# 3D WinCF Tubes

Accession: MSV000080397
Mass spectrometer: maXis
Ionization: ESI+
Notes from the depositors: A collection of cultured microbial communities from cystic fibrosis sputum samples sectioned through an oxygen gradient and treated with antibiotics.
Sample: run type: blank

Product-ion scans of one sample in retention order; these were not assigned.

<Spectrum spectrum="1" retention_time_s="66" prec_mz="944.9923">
<MZ>944.9851 224.8961 132.9866 320.9296 740.7236 536.9263 510.7764 659.8163 805.8206 821.7153 443.2800 470.9878 176.0633 774.8345 856.0628 511.1853 134.9954 725.7169 798.7544 641.8140 358.9134 698.6945 413.3026 838.6860 751.9596 943.4079 690.8455 405.7439</MZ>
<rel>100 50 46 44 44 43 39 33 31 30 30 30 29 29 28 27 26 26 26 24 23 23 23 23 21 21 21 20</rel>
</Spectrum>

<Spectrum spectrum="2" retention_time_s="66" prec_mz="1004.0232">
<MZ>943.9876 944.9941 945.9974 922.0190 136.0089 613.6168 942.8463 941.1807 634.7929 854.5048 546.8938 944.6313 132.9820 850.3087 723.8331 341.1561 197.0373 454.7709 698.9730 944.1346 691.7549 740.7507 943.7560 687.8288 671.8446 784.7152 162.0522 741.7141</MZ>
<rel>100 33 18 12 11 10 10 9 9 9 9 9 8 8 7 7 7 7 7 7 6 6 6 5 5 5 5 5</rel>
</Spectrum>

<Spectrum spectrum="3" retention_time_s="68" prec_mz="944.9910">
<MZ>944.9907 767.0303 595.9597 789.8747 543.1766 473.8395 671.8602 340.9652 770.8062 801.1778 729.8893 627.4172 679.1345 275.1590 473.4329 627.8853 580.0770 699.8142 856.9066 921.3506 864.8621 618.7338 943.0453 935.0862 293.2464</MZ>
<rel>100 17 16 16 15 15 15 14 14 13 13 12 12 12 12 11 11 11 10 9 9 9 8 8 7</rel>
</Spectrum>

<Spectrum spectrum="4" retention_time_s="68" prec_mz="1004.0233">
<MZ>943.9940 945.0017 922.0205 945.9830 159.0649 921.8575 744.3910 839.8494 944.2227 756.8518 826.8519 945.2651 944.1149 654.7863 923.0046 869.5569 947.0261 743.0141 861.5331 918.1830 538.2676 947.1913 589.1514 817.7883 705.1619 610.8477 662.7200 135.0047</MZ>
<rel>100 34 16 14 13 13 13 12 11 10 10 10 9 9 8 8 7 7 7 7 7 7 6 6 6 6 6 5</rel>
</Spectrum>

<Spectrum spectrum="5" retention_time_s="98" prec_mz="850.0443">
<MZ>807.9940 808.9968 807.7328 808.1423 113.0218 566.0630 730.6199 161.0089 803.3794 810.0006 368.0202 494.9214 813.3774 850.0491 563.9651 80.9499 597.3047 531.7478 623.7977 733.8204 597.3971 668.8494 413.2582 726.3010 588.7318 668.9779 780.0893 258.9956</MZ>
<rel>100 52 13 11 10 10 9 9 9 9 9 9 8 8 8 8 8 7 7 7 7 7 7 6 6 6 6 5</rel>
</Spectrum>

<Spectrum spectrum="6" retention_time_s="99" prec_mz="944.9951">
<MZ>944.9940 721.6957 544.7855 329.9810 170.1734 780.9168 836.9947 834.7533 107.0296 176.0660 135.0001 837.2650 700.8875 696.7572 743.8381 136.9123 779.7784 745.1235 451.7451 577.0410 719.8759</MZ>
<rel>100 26 25 24 24 24 20 20 19 19 18 18 17 16 15 14 14 12 12 11 11</rel>
</Spectrum>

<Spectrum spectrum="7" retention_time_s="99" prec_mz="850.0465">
<MZ>808.0004 675.9822 809.0078 595.6736 576.8261 810.0100 124.0348 716.6314 672.7159 721.9147 808.1133 808.1653 777.3823 759.7860 799.4515 460.8917 631.3521 742.9384 691.1174 692.3566 527.0004 596.7948 717.6535 803.3795 808.2831 565.7321 850.0449 631.1772</MZ>
<rel>100 16 13 12 12 12 11 10 10 10 10 9 8 8 8 7 6 6 6 6 6 6 6 6 6 5 5 5</rel>
</Spectrum>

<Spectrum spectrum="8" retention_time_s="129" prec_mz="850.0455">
<MZ>808.0009 808.9976 850.0357 646.8505 674.0782 673.9854 760.9761 537.2540 676.7543 304.0156 355.0678 568.2933 679.0057 509.1654 515.1938 655.9849 501.0256 441.9590 654.7615 434.0297 638.7615 812.9927 447.5219 606.8997 484.8727 725.8302 664.7435 795.2703</MZ>
<rel>100 32 14 13 12 12 12 12 12 11 11 10 10 10 10 10 10 10 10 9 9 9 9 9 9 9 8 8</rel>
</Spectrum>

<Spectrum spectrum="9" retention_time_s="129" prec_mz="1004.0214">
<MZ>943.9907 945.0003 946.0730 846.7139 306.8574 84.0811 796.6611 775.9592 944.0833 923.0659 945.2538 637.8425 932.7240 195.1224 217.0365 839.9136 926.9655 782.2901 944.6978 836.8631 946.3726 946.0057 204.0610 413.2707 916.7715 456.9020 945.9507 986.0522</MZ>
<rel>100 30 15 15 14 14 13 12 12 12 12 12 11 11 11 10 10 10 10 9 9 9 9 9 9 9 8 8</rel>
</Spectrum>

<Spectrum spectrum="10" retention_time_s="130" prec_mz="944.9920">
<MZ>877.7009 921.3271 780.8672 133.9766 446.2275 593.7445 345.0225 132.9959 645.3799 627.2234 614.9525 702.2726 135.0140 814.8185 926.3480 929.7574 848.8725 859.0906</MZ>
<rel>100 75 74 68 68 65 63 62 58 55 54 52 49 46 40 40 38 37</rel>
</Spectrum>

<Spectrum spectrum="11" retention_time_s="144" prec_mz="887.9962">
<MZ>832.9517 371.1964 843.7723 668.4902 776.7785 874.7474 135.0002 872.0367 668.1151 323.7567 753.7769 874.8003 247.1318 651.7437 790.7865 464.8652 719.3699 774.1718 859.3124 383.2107 401.9813 307.2615 578.9531 824.6365 585.2407 639.8523 508.8650 703.9439</MZ>
<rel>100 91 88 85 83 83 82 72 68 65 65 65 63 62 62 60 60 60 60 57 57 55 55 55 52 52 51 51</rel>
</Spectrum>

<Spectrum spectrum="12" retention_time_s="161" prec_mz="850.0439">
<MZ>807.9995 809.0121 810.0027 808.1140 613.0413 385.2016 808.1874 135.0024 552.0198 641.7289 295.0979 168.0331 629.7301 163.0002 270.8434 722.7164 547.8244 631.0477 365.8766 472.2445 544.8600 390.9463 807.4869 464.7750 591.7263 772.1097 611.2805 734.7097</MZ>
<rel>100 13 10 9 8 8 8 8 8 7 7 6 6 6 6 6 6 6 6 6 5 5 5 5 5 5 5 5</rel>
</Spectrum>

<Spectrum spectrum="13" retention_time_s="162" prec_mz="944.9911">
<MZ>944.9951 901.7441 268.9949 147.9927 460.8876 895.5704 887.8655 735.9710 769.8136 384.1840 676.8524 701.6986 815.8970 615.8796 847.8072 175.0284 285.0330 701.6196 746.3453 849.7647 597.0137 942.2979 733.8962 750.7888 632.8417 550.8668 820.0302 375.3517</MZ>
<rel>100 40 38 36 36 36 33 32 32 31 31 28 28 27 26 25 25 24 24 24 23 23 19 19 19 16 16 15</rel>
</Spectrum>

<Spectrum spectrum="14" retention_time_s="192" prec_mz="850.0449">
<MZ>807.9977 809.0010 532.9910 586.9391 808.0935 298.9555 468.1194 668.9371 564.8674 240.0857 733.1316 807.6449 669.1427 608.5117 95.8693 552.7159 648.8640 333.8707 621.0058 689.8797 775.9255 721.8989 199.0881 532.9359 630.7880 577.8102 606.8994 697.0828</MZ>
<rel>100 30 11 11 11 11 11 11 10 10 10 10 10 9 9 9 9 8 8 8 8 7 7 7 7 7 7 7</rel>
</Spectrum>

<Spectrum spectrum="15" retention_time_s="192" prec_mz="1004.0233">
<MZ>943.9859 944.9879 922.0012 729.7339 134.9996 140.9022 815.4597 470.8760 928.7513 722.8499 916.0008 245.0330 345.1886 477.9725 942.6882 819.9902 225.1080 856.9768 612.8296 98.9140 749.1064 946.0543 771.7451 908.8553 927.5643 945.1556 671.7420 788.7190</MZ>
<rel>100 38 20 16 14 14 13 13 13 13 13 12 12 12 12 11 10 10 9 9 9 9 9 8 8 8 8 8</rel>
</Spectrum>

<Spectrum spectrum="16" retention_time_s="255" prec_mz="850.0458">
<MZ>807.9977 808.9941 701.8350 810.0416 700.7611 467.9471 675.9885 646.7589 166.0445 300.9280 566.0394 593.8264 633.1814 489.9411 656.2114 810.9739 563.9650 607.0901 808.1163 363.8070 646.8903 802.3992 614.8831 445.8074 472.8232 664.8658 363.1021 308.8801</MZ>
<rel>100 22 15 12 12 11 11 10 10 10 9 9 9 9 9 9 9 9 9 8 8 8 8 8 8 8 7 7</rel>
</Spectrum>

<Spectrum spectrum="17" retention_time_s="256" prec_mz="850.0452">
<MZ>807.9965 808.9998 753.9071 808.1531 747.6814 809.1082 129.0503 438.9215 496.9355 732.4103 686.8805 373.0175 850.0492 409.9110 674.7178 681.8103 810.0077 381.1118 545.8624 791.7027 384.1837 491.8482 805.7306 530.8818 837.8632 652.5908 683.8257 613.8632</MZ>
<rel>100 26 12 12 11 11 11 10 10 10 9 9 9 9 9 9 9 9 8 8 8 8 8 8 8 8 8 8</rel>
</Spectrum>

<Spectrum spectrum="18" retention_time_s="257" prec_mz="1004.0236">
<MZ>943.9883 944.9885 907.2437 722.8443 774.8016 157.0855 349.1144 483.2278 668.7774 598.8409 708.0789 807.6898 946.0008 383.2180 225.8751 737.9402 821.7896 985.0029 700.7822 569.1224 786.9277 873.8531 661.2317 155.0788 896.7244 540.9043 614.0356 469.3113</MZ>
<rel>100 35 15 15 13 12 12 12 12 12 12 12 11 11 10 10 10 10 10 9 9 9 9 8 8 8 8 8</rel>
</Spectrum>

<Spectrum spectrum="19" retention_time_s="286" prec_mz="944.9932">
<MZ>944.9986 837.4432 407.0785 681.7480 398.9417 610.9214 623.8820 732.9590 751.0007 864.4120 358.0027 943.2739 150.9698 486.9317 780.7112 264.9866 360.9500 740.7292 771.3913 883.0441 531.0101 662.6381 716.7431 379.2823 906.2619 560.7407 734.9031 622.9589</MZ>
<rel>100 49 43 42 40 38 37 37 37 36 36 34 32 32 31 30 30 30 30 29 28 28 28 27 27 26 26 25</rel>
</Spectrum>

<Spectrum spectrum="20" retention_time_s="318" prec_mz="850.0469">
<MZ>807.9987 808.9942 850.0507 140.9068 681.9244 756.9283 239.0948 486.8484 370.7557 323.9316 809.9907 811.9720 357.0067 641.7939 490.7906 576.5014 797.9177 810.7772 168.0408 692.9738 694.9113 732.6900 748.9755 685.5162 730.9960 813.0599 330.7180 600.9734</MZ>
<rel>100 25 18 14 13 11 11 11 11 10 10 10 9 9 9 9 9 9 8 8 8 8 8 8 8 8 8 8</rel>
</Spectrum>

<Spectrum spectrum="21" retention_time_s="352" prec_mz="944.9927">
<MZ>945.0019 147.0123 613.1833 516.6243 824.9264 107.9632 134.0155 315.0065 140.0680 215.1194 591.0247 575.4802 619.1045 796.6713 158.9070 808.5992 356.0644 702.0296 389.1282 104.1089 736.8225 583.7740 691.9011 387.0331 914.8632 487.9233 812.6288 250.9240</MZ>
<rel>100 83 80 66 66 65 65 65 64 64 63 62 62 60 59 58 56 56 55 51 51 49 49 47 47 44 44 43</rel>
</Spectrum>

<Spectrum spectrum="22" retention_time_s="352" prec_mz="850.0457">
<MZ>807.9968 809.0086 107.9736 705.5471 162.0562 149.0051 562.8230 793.3867 184.0706 415.8808 80.9494 714.9770 225.1108 186.0691 264.9606 775.1830 421.0002 478.9808 193.1335 251.0058 360.2137 468.9149 850.0528 135.0046 397.3748 604.9269 415.0745 835.0515</MZ>
<rel>100 34 15 15 14 13 13 13 12 12 12 12 12 11 11 11 11 11 11 11 11 11 11 10 10 10 10 10</rel>
</Spectrum>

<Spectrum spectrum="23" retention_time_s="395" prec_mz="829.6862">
<MZ>184.0725 418.7235 284.6973 502.9448 308.9919 147.8234 265.3038 340.8478 263.1421 558.0139 185.0630 634.9534 346.9820 293.0049 344.9374 450.8498 481.2809 283.0695 438.7258 575.8430 673.2521 625.2631 514.9903 552.9680 766.4800 638.1783 118.0514 614.0011</MZ>
<rel>100 18 16 14 13 12 12 12 12 12 12 12 12 11 10 10 10 10 10 10 10 10 9 9 9 9 9 9</rel>
</Spectrum>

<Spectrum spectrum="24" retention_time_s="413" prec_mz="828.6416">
<MZ>184.0723 185.0779 551.4932 127.0863 134.9976 811.6599 126.0531 123.1088 248.0760 380.9175 175.1281 595.3771 590.0343 312.7560 634.5973 284.2847 689.6403 767.5529 540.2476 551.5287 282.2839 684.8444 768.5555 826.6341 264.2700 375.0085 497.0060 518.9129</MZ>
<rel>100 12 12 11 11 11 11 10 10 10 10 9 9 8 8 8 8 8 8 8 8 8 8 8 8 7 7 7</rel>
</Spectrum>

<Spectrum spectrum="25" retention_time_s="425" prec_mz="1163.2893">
<MZ>242.2834 922.0099 243.2881 923.0216 245.0327 157.8462 160.8272 1124.1228 804.9177 244.9829 370.1547 412.8459 798.6135 1042.7152 135.0000 348.1306 725.5880 968.2912 145.0665 465.1859 697.5941 452.7551 147.0629 232.0349 244.9082 816.8387 853.6562 867.8925</MZ>
<rel>100 22 22 10 8 7 7 7 7 6 6 6 6 6 6 6 6 6 5 5 5 5 5 5 5 5 5 5</rel>
</Spectrum>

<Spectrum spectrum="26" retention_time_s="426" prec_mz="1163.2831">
<MZ>242.2831 243.2866 922.0052 923.0162 211.0222 307.9687 749.7531 124.9307 121.9887 811.6826 222.1143 283.2466 383.2216 244.2941 339.2859 456.8715 128.8380 424.1425 862.5421</MZ>
<rel>100 21 12 9 5 4 4 4 4 4 3 3 3 3 3 3 3 3 3</rel>
</Spectrum>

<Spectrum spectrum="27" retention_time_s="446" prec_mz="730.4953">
<MZ>184.0738 543.4737 354.1912 158.0011 167.1451 186.0783 339.2854 577.5419 381.0183 452.3195 264.2588 261.2621 362.2879 314.9958 360.7798 252.8547 330.8659 408.2381 126.0530 337.2661 328.9379 434.2691 600.8414 153.0874 243.0390 138.1360 587.5561 569.3543</MZ>
<rel>100 17 14 13 12 12 12 12 11 11 11 11 11 10 10 10 10 10 10 10 9 9 9 9 9 9 9 8</rel>
</Spectrum>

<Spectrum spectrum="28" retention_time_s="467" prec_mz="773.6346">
<MZ>184.0721 185.0779 592.5623 138.0916 628.5196 252.2659 104.1048 129.1405 264.2648 194.9999 292.2938 591.2516 339.2822 205.1069 508.3708 577.5705 677.6635 171.1237 310.3034 314.3046 629.5392 756.6269 84.0882 252.1660 97.0661 339.3335 757.4145 86.0943</MZ>
<rel>100 21 20 19 18 17 17 16 16 15 15 14 13 13 13 13 12 12 12 12 12 12 12 12 11 11 11 10</rel>
</Spectrum>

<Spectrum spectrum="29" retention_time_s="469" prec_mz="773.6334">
<MZ>184.0728 264.2683 693.9941 252.2684 628.5625 185.0761 630.5596 195.0083 308.9533 355.2883 734.5685 766.5674 253.2974 292.2904 393.3982 186.1775 592.7027 592.5723 631.5532 265.3036 562.5561 575.5468 603.5386 200.9433 368.2564 299.1889 474.8869 712.4967</MZ>
<rel>100 32 20 20 13 13 11 11 11 11 11 11 11 10 10 10 10 10 10 10 10 10 10 9 9 9 9 9</rel>
</Spectrum>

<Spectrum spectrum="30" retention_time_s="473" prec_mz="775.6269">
<MZ>184.0717 264.2635 185.0695 98.0951 226.9518 207.1161 126.0509 328.3132 661.6097 168.0665 176.0554 180.1834 372.9597 772.5398 412.0426 631.5732 313.2625 387.2874 177.1094 503.2789 718.4362 135.0023 266.2954 385.2831 389.3047 186.0799 309.3064 485.2398</MZ>
<rel>100 30 26 19 18 17 17 17 16 16 16 15 15 15 14 14 14 13 13 13 13 13 13 13 13 12 12 12</rel>
</Spectrum>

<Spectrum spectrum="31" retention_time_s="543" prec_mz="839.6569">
<MZ>184.0722 578.5203 837.6854 305.9785 146.9849 577.5153 782.5633 654.6134 780.5811 781.5750 580.5353 655.6215 784.5789 565.5615 579.5390 185.0737 656.5799 820.2228 699.6246 783.5765 186.0745 660.6375 233.0231 279.2263 124.9996 269.9997 105.0684 837.6295</MZ>
<rel>100 18 17 16 16 15 15 14 14 12 12 11 11 11 11 10 10 10 9 9 8 8 7 7 7 7 7 7</rel>
</Spectrum>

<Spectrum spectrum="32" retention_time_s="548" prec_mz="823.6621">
<MZ>184.0719 185.0771 766.5678 767.6190 264.2695 642.5753 764.5814 697.4874 164.8835 810.6691 104.1042 643.5270 260.9152 765.5949 749.4865 123.1132 284.9991 753.5900 767.5034 165.1083 236.1377 469.1860 764.4904 246.0170 273.9960 691.4200 820.6098 822.0244</MZ>
<rel>100 15 14 12 11 11 11 10 10 9 9 9 9 8 8 8 7 7 7 7 7 7 7 7 7 7 7 7</rel>
</Spectrum>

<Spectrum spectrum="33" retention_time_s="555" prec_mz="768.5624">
<MZ>184.0723 627.5299 628.5405 146.9800 341.3077 185.0770 629.5333 624.5045 709.4838 173.1345 342.3031 573.4803 625.5229 263.2548 711.5134 86.0943 203.1779 119.0816 173.0325 765.2635 147.1125 267.3214 81.0661 264.2717 135.0785 710.5272 300.9864 155.0168</MZ>
<rel>100 42 26 14 13 13 12 10 10 8 8 8 7 7 7 7 7 7 7 6 6 6 6 6 6 6 6 5</rel>
</Spectrum>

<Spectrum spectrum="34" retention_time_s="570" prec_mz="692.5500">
<MZ>184.0717 552.5075 551.5109 575.5139 113.0789 189.0775 587.6614 310.2757 372.9829 153.1564 528.3246 309.2820 383.3192 277.0848 174.1458 343.1307 363.2120 312.2853 185.0753 387.4401 553.4730 577.4987 690.6285 575.4614 588.3411 536.1528 654.6032 109.1085</MZ>
<rel>100 20 19 18 16 13 13 12 12 12 12 12 10 10 9 9 9 9 9 9 8 8 8 8 8 8 8 7</rel>
</Spectrum>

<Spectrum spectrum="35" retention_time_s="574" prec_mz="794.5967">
<MZ>184.0719 185.0746 146.9800 605.5465 652.5229 606.5671 655.5665 790.5930 448.4553 734.5621 509.3890 91.0555 724.4855 792.6170 86.0925 124.1166 165.1721 204.1856 732.5336 117.0922 159.9762 127.1110 137.8208 185.7818 262.2527 425.3102 735.5334 230.1402</MZ>
<rel>100 24 19 18 15 12 11 11 11 11 10 10 10 10 10 9 9 9 9 9 8 8 8 8 8 8 8 8</rel>
</Spectrum>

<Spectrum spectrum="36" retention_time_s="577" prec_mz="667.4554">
<MZ>87.0417 117.0889 203.1272 261.1708 233.1736 523.4658 648.6259 175.1312 646.6038 200.1215 319.2078 349.2576 115.0739 630.6138 264.2650 616.5897 101.0707 649.6331 285.2040 89.0446 264.3153 122.1051 145.0474 159.1343 140.9729 234.1737 224.1634 618.6324</MZ>
<rel>100 64 47 47 39 38 37 34 34 28 28 26 25 25 23 22 21 21 20 20 20 18 18 18 17 17 17 17</rel>
</Spectrum>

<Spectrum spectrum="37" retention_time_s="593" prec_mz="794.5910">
<MZ>184.0721 666.4987 726.5495 667.4805 77.0349 738.4474 606.5748 653.5464 542.4887 725.5572 605.5540 652.5363 794.5892 341.3055 543.4882 117.0900 682.6457 183.2059 119.0838 137.0890 164.0081 549.5419 732.5134 319.2153 791.5867 208.0956 251.1885 545.5045</MZ>
<rel>100 28 19 17 14 14 14 13 12 12 12 12 11 11 11 10 10 10 9 9 9 9 9 9 9 9 9 9</rel>
</Spectrum>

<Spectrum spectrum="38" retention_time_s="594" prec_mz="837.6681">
<MZ>184.0746 780.5438 473.1431 778.6104 753.5820 835.6301 654.6133 403.1494 601.4949 597.5719 768.5891 186.0719 380.1809 86.0943 81.0715 511.0056 642.6150 836.0400 495.4476 671.4738 756.5510 653.6118 731.4099 791.5627 265.1386 492.1744 727.5442 264.2686</MZ>
<rel>100 32 19 18 16 16 16 15 14 13 13 12 12 12 12 12 12 12 12 11 11 11 11 11 10 10 10 10</rel>
</Spectrum>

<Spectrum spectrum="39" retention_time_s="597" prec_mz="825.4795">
<MZ>184.0729 305.9794 551.5015 86.0998 756.5413 825.4765 264.2612 666.4810 822.5927 306.0386 202.8754 726.5468 185.0741 766.5694 480.3216 543.4889 648.4734 724.3677 187.0900 117.0878 701.4238 754.6162 191.1770 642.5817 248.9189 286.3094 751.6431 763.5983</MZ>
<rel>100 41 15 14 13 13 12 11 11 11 10 10 9 9 9 9 9 9 9 9 9 9 9 9 8 8 8 8</rel>
</Spectrum>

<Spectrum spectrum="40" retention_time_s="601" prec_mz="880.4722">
<MZ>305.9796 880.4684 603.5341 604.5359 283.9969 877.7162 100.1137 625.5466 506.3476 105.1093 878.6826 593.5020 878.4485 267.9980 279.2332 284.9926 878.4014 498.1727 606.5490 121.0990 178.9209 184.0723 259.0340 619.5353 661.6561 878.6213 239.2363 545.4446</MZ>
<rel>100 34 29 20 19 16 16 15 14 14 13 13 13 13 12 12 12 12 12 12 12 12 12 12 12 12 12 12</rel>
</Spectrum>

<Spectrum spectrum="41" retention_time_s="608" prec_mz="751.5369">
<MZ>184.0724 361.2737 203.1273 87.0419 748.6065 200.1226 749.6289 726.5596 253.0729 176.1320 747.5922 697.4764 495.3373 435.3044 262.1693 725.5452 749.5897 179.1870 66.8942 131.0270 258.1613 280.1574 400.8102 291.2166 141.0698 697.5236 747.5502 393.2936</MZ>
<rel>100 49 45 37 35 27 26 25 23 22 21 19 18 18 17 16 16 15 14 14 14 13 13 13 13 13 13 12</rel>
</Spectrum>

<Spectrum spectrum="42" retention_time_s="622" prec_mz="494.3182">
<MZ>309.1062 253.0425 365.1645 147.1131 366.1671 421.2284 350.2442 124.0834 215.7904 318.7921 233.1869 310.1042 162.9118 254.3140 491.4158 254.0480 390.2896 255.0817 310.1354 113.0894 105.0664 149.1216 193.1334 369.1610 151.1383 327.1162 251.0372 399.1757</MZ>
<rel>100 89 68 54 23 23 21 21 20 20 19 19 19 19 19 18 18 18 18 17 17 17 16 16 16 16 15 15</rel>
</Spectrum>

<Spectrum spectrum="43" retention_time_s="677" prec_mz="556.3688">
<MZ>216.9196 554.5433 489.2998 223.0759 554.4238 515.2619 125.0688 553.3851 279.2735 98.9200 134.0987 112.1193 117.0903 87.0415 89.0223 550.7742 515.0318 245.1952 144.9926 226.9463 101.0729 241.2178 445.1537 245.0738 141.1692 279.2469 376.9329 553.2449</MZ>
<rel>100 81 70 66 64 59 58 58 57 56 54 53 51 50 50 48 47 46 43 43 42 41 41 39 38 37 36 36</rel>
</Spectrum>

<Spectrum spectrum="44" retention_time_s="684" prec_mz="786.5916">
<MZ>184.0735 784.5675 533.3383 783.5935 157.1237 185.0753 177.1093 215.1601 101.0586 784.4958 87.0969 782.5743 162.0572 560.5190 726.5521 205.1326 226.9457 546.3915 729.4968 786.5938 638.4791 164.0094 229.1431 117.0895 146.9811 207.1218 604.4526 604.5699</MZ>
<rel>100 9 8 8 8 8 7 6 6 6 6 6 5 5 5 5 5 5 5 5 5 5 5 5 5 5 5 5</rel>
</Spectrum>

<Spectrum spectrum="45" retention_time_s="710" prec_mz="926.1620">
<MZ>922.0074 923.0112 87.0418 319.2142 117.0890 924.0183 377.2490 203.1296 87.0562 926.1667 233.1689 256.2009 200.1205 324.8126 280.1576 345.2109 88.0458 313.2910 923.7707 313.7275 922.2688 920.7964 307.2057 147.0969 626.4720 923.1564 316.7168 922.6399</MZ>
<rel>100 43 30 23 21 21 18 18 15 15 14 13 12 12 12 12 12 12 12 12 12 11 11 11 11 11 11 11</rel>
</Spectrum>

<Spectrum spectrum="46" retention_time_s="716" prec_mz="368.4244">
<MZ>368.4240 324.3231 87.9750 90.9817 187.0903 169.0940 167.1068 268.0960 132.0851 113.0959 118.0602 155.0493 299.1207 165.0523 311.1696 176.1533 159.1203 163.0003 148.0073 282.2748 213.1151 366.2077 325.3366 172.0849 184.8836 295.1698 366.7062 226.2011</MZ>
<rel>100 55 13 12 12 12 10 10 10 9 9 9 9 9 9 9 9 9 8 8 7 7 7 6 6 6 6 4</rel>
</Spectrum>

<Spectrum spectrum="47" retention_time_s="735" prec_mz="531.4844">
<MZ>531.4849 211.0311 184.9916 121.0662 471.2297 226.9819 277.1577 296.1813 329.2160 267.1689 209.0950 529.5454 176.0661 423.2469 250.9966 169.1197 399.1960 316.0413 528.5461 334.9867 450.2381 163.0941 279.0439 143.9029 206.1019 394.9378 229.0862 284.2682</MZ>
<rel>100 19 16 16 16 15 15 14 14 13 13 13 12 12 12 12 12 11 11 11 11 11 11 10 10 10 10 10</rel>
</Spectrum>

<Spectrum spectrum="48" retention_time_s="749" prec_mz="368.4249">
<MZ>368.4272 325.3295 324.3265 97.0661 163.0787 251.1350 230.1433 203.1417 196.8810 325.0523 290.1568 213.1095 162.9950 310.0970 217.0831 169.8131 328.3075 164.9295 195.9728 275.7495</MZ>
<rel>100 16 14 14 13 13 12 11 10 10 10 9 9 9 8 8 7 6 6 5</rel>
</Spectrum>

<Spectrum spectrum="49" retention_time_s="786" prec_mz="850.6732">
<MZ>850.6730 783.5612 808.0087 792.6147 670.6037 506.8665 87.0451 158.9647 184.0782 781.5494 825.7778 156.0905 216.9181 469.9834 601.4877 614.3706 711.6221 207.9926 221.1350 785.6290 297.0988 577.5281 65.9625 618.5065 848.6404 146.9835 791.6468 792.5756</MZ>
<rel>100 19 17 16 16 15 14 13 12 12 12 12 11 11 11 11 11 11 11 10 10 10 10 10 10 10 10 10</rel>
</Spectrum>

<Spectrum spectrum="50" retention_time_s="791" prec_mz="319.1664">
<MZ>319.1682 213.1128 258.1228 197.0776 200.0905 236.1347 91.0536 84.1156 135.0762 134.0662 215.0844 238.1101 263.0936 263.1162 212.1049 123.0845 262.1113 278.1455 203.1048 261.1240 207.1247 234.1077 184.8886 199.1355 214.1187 237.1039 279.1333 158.1236</MZ>
<rel>100 38 19 14 13 12 12 11 11 11 11 11 10 10 10 9 9 9 9 9 8 8 8 8 8 8 8 7</rel>
</Spectrum>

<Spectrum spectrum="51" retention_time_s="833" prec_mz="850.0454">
<MZ>807.9977 808.9980 850.0539 176.0657 448.7957 487.5846 800.8330 359.7832 810.0023 241.0903 535.8020 324.3676 485.7997 809.0427 306.9297 379.8470 546.4002 671.6837 688.6985 808.1006 808.3267 413.2008 483.3711 670.6074 701.4230 520.8340 778.8889 228.0578</MZ>
<rel>100 37 17 16 14 14 13 13 13 12 12 12 11 11 11 10 10 10 10 10 9 9 9 9 9 9 8 8</rel>
</Spectrum>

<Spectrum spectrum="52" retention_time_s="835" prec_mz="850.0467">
<MZ>807.9977 809.0004 808.1097 808.1849 810.5096 371.2297 446.9068 732.7423 809.9888 815.9913 132.9863 538.8201 735.7857 366.0011 750.5852 773.6218 694.1712 797.7420 813.1433 850.0392 627.9189 716.6405 813.0073 795.8903 563.9734 623.8311 645.7570 665.8849</MZ>
<rel>100 22 22 15 14 13 12 12 11 11 11 11 10 10 10 10 10 10 10 10 10 10 10 9 9 9 9 9</rel>
</Spectrum>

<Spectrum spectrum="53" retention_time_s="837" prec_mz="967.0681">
<MZ>922.0082 923.0166 156.9955 448.4505 702.8189 145.0495 662.6779 777.6468 676.3233 129.0478 922.0912 664.2651 879.5135 840.1187 694.9729 586.7404 158.0184 674.8611 355.0631 557.7452 921.9163 922.3690 125.0395 826.7761 738.5924 761.7639 926.2792 818.5374</MZ>
<rel>100 38 15 14 14 13 13 13 12 11 11 11 11 10 10 10 10 10 9 9 9 9 9 8 8 8 8 8</rel>
</Spectrum>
